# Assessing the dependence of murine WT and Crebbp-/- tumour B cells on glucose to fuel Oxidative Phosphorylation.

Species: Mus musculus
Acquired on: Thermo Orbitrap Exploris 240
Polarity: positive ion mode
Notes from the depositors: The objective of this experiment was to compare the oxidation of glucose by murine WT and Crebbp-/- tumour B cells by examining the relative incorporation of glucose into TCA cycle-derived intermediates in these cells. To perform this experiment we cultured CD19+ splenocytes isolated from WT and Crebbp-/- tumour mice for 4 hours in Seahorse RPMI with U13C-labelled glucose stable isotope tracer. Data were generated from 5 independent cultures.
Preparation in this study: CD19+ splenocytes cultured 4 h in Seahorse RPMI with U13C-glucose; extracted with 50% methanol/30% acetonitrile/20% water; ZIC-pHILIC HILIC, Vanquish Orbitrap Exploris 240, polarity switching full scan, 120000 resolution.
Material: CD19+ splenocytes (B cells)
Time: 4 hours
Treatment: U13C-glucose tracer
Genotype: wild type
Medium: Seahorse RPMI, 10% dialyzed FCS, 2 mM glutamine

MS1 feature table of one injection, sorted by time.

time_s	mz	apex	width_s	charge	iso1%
1155	297.160	2.2e5	21	1	19
1155	220.170	1.9e5	15	-	-
1155	214.180	1.6e5	18	-	-
1155	226.159	1.5e5	15	-	-
1155	193.159	1.4e5	20	-	-
1155	166.975	1.2e5	27	-	-
1155	234.185	1.1e5	14	-	-
1155	354.337	1.0e5	17	-	-
1155	286.238	1.0e5	9	-	-
1155	413.266	1.0e5	14	-	-
1155	222.149	9.4e4	19	-	-
1155	354.206	9.2e4	13	-	-
1155	269.190	8.8e4	11	-	-
1155	388.212	8.6e4	13	-	-
1155	428.205	7.5e4	19	-	-
1155	294.134	6.7e4	14	-	-
1155	395.356	6.5e4	16	-	-
1155	362.023	6.4e4	16	-	-
1155	358.163	6.3e4	20	-	-
1155	294.206	5.8e4	20	-	-
1155	328.285	5.7e4	17	-	-
1155	376.319	5.4e4	17	-	-
1155	232.170	5.1e4	18	-	-
1155	155.107	5.1e4	11	-	-
1155	375.189	4.9e4	13	-	-
1155	205.086	4.7e4	13	-	-
1155	253.253	4.6e4	15	-	-
1155	353.342	4.5e4	16	-	-
1155	182.118	4.3e4	23	-	-
1156	164.143	1.1e6	17	-	-
1156	150.128	5.7e5	16	-	-
1156	172.133	2.7e5	20	-	-
1156	759.223	1.7e5	17	-	-
1156	331.202	1.6e5	21	1	28
1156	315.123	1.5e5	20	-	-
1156	149.060	1.4e5	13	-	-
1156	267.175	1.3e5	16	1	25
1156	280.170	1.2e5	15	-	-
1156	227.212	1.0e5	19	-	-
1156	286.274	8.5e4	19	-	-
